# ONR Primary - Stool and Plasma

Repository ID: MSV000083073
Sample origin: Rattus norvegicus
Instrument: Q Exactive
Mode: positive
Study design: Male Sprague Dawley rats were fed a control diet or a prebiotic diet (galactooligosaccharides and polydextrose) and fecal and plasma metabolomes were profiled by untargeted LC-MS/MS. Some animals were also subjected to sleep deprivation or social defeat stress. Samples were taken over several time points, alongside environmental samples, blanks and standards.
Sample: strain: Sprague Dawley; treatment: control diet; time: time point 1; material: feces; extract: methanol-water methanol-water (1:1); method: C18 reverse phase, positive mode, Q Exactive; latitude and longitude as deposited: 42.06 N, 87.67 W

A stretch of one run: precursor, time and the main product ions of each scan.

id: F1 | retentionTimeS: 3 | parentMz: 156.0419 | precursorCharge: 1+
ProductMz, I
56.9655, 2
58.9108, 2
72.9377, 38
73.9381, 3
74.0971, 19
79.1060, 2
90.9481, 14
108.9586, 4
113.9639, 50
114.9661, 2
115.9641, 5
128.9510, 2
130.0630, 12
131.9743, 36
132.9588, 2
132.9756, 3
133.9739, 2
156.0420, 100

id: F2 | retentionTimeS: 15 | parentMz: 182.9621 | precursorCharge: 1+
ProductMz, I
105.0035, 4
116.9883, 6
134.9988, 87
135.9995, 10
144.9830, 6
153.0093, 63
154.0100, 7
158.0148, 3
162.9936, 100
163.9944, 12
172.9775, 12
176.0251, 3

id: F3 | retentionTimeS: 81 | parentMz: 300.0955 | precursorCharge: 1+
ProductMz, I
70.0659, 8
84.0813, 13
86.0970, 8
133.0317, 10
142.0870, 4
300.0951, 100

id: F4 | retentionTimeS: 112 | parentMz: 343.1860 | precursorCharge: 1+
ProductMz, I
70.0658, 25
72.0813, 9
84.0813, 22
86.0968, 14
101.0600, 10
116.0707, 10
118.0825, 7
185.0923, 12
198.0882, 8
343.1887, 100

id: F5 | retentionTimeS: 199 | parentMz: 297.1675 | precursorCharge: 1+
ProductMz, I
84.0812, 14
86.0970, 7
120.0809, 9
122.0602, 7
124.0760, 5
126.0387, 4
138.0541, 4
166.0492, 5
178.1222, 6
254.9673, 5
279.1571, 14
297.1666, 100

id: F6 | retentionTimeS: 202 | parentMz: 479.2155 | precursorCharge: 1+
ProductMz, I
70.0658, 8
72.0814, 6
84.0812, 5
86.0969, 7
110.0712, 4
116.0710, 7
146.0968, 3
313.1521, 10
428.3900, 3
479.2147, 100

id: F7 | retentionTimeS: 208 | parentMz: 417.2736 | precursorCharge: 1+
ProductMz, I
70.0659, 9
84.0816, 7
86.0970, 8
116.0708, 5
120.0807, 4
163.0390, 4
417.2762, 100

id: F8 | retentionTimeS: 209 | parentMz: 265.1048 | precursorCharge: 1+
ProductMz, I
64.0091, 5
70.0659, 7
84.0815, 8
103.9978, 6
120.0815, 7
153.9685, 6
166.1229, 9
214.8518, 7
221.1150, 12
265.1042, 100

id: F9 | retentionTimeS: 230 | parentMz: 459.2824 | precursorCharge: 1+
ProductMz, I
70.0657, 8
86.0970, 14
110.0718, 6
146.9012, 7
231.7659, 6
293.8382, 7
459.2826, 100

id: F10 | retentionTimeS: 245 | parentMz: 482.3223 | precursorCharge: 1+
ProductMz, I
72.9906, 3
110.0716, 75
156.0767, 100
343.8082, 4
482.3229, 49

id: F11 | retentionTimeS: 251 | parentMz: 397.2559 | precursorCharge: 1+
ProductMz, I
70.0660, 4
86.0966, 7
121.1012, 7
145.8109, 5
147.1161, 7
157.1006, 5
176.9740, 5
209.0932, 5
272.1279, 17
277.0328, 7
397.2585, 100

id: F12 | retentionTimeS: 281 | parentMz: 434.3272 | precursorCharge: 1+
ProductMz, I
65.0967, 39
67.0550, 47
81.0704, 87
81.8804, 46
95.0860, 57
105.0699, 60
109.1019, 58
120.0812, 69
128.1073, 92
137.0742, 53
144.0889, 47
159.1172, 83
161.1608, 51
162.0916, 100
201.1640, 51
248.2900, 54
263.0825, 56
296.8754, 49
349.0646, 63

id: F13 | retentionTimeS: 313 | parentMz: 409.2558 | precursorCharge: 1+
ProductMz, I
50.0542, 10
81.0702, 22
87.1016, 10
93.0700, 13
107.0861, 16
109.1006, 14
114.0920, 16
115.0169, 13
119.0857, 13
123.1167, 16
133.1011, 16
159.1169, 21
168.8881, 13
177.1644, 17
187.1472, 12
319.3886, 14
363.1844, 38
386.2035, 15
409.2591, 100

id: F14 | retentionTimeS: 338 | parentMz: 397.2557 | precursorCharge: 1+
ProductMz, I
91.8972, 8
95.0857, 8
96.9630, 5
107.0858, 6
159.1161, 7
320.8705, 6
379.3005, 11
397.2550, 100

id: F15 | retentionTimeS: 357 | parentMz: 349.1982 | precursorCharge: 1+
ProductMz, I
93.0955, 12
162.9236, 12
349.1973, 100

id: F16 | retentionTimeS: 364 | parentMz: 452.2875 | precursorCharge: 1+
ProductMz, I
311.2584, 11
399.3257, 16
448.7295, 5
452.2879, 100

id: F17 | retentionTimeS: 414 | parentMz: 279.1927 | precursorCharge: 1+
ProductMz, I
57.0706, 6
67.0549, 15
69.0705, 8
71.0862, 12
80.9487, 9
81.0705, 19
93.0704, 9
95.0502, 5
95.0861, 19
99.0813, 6
109.1015, 13
121.1012, 9
123.1173, 7
130.8595, 6
137.1320, 7
141.1266, 9
149.0225, 8
153.9035, 6
160.8161, 5
207.1231, 7
225.1316, 6
238.2610, 6
279.1929, 100

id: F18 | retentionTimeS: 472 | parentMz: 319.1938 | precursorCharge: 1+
ProductMz, I
56.9655, 15
97.0389, 5
191.7763, 6
276.0240, 6
319.1938, 100

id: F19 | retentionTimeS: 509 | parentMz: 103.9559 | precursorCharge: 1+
ProductMz, I
58.0659, 42
61.9286, 5
62.9298, 100
86.9616, 3

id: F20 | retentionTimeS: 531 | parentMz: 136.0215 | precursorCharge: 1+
ProductMz, I
93.0702, 8
94.8998, 10
96.0447, 5
107.0859, 5
109.0765, 11
136.0216, 100

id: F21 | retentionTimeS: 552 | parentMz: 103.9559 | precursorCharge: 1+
ProductMz, I
58.0659, 11
62.9298, 100

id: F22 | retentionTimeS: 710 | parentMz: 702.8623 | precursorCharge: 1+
ProductMz, I
90.9770, 38
158.9639, 53
226.9514, 100
262.0045, 6
273.9697, 5
362.9266, 11

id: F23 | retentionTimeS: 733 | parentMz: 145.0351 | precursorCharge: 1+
ProductMz, I
84.9603, 12
97.0080, 8
102.9707, 3
121.9664, 10
122.0195, 100
145.0352, 5
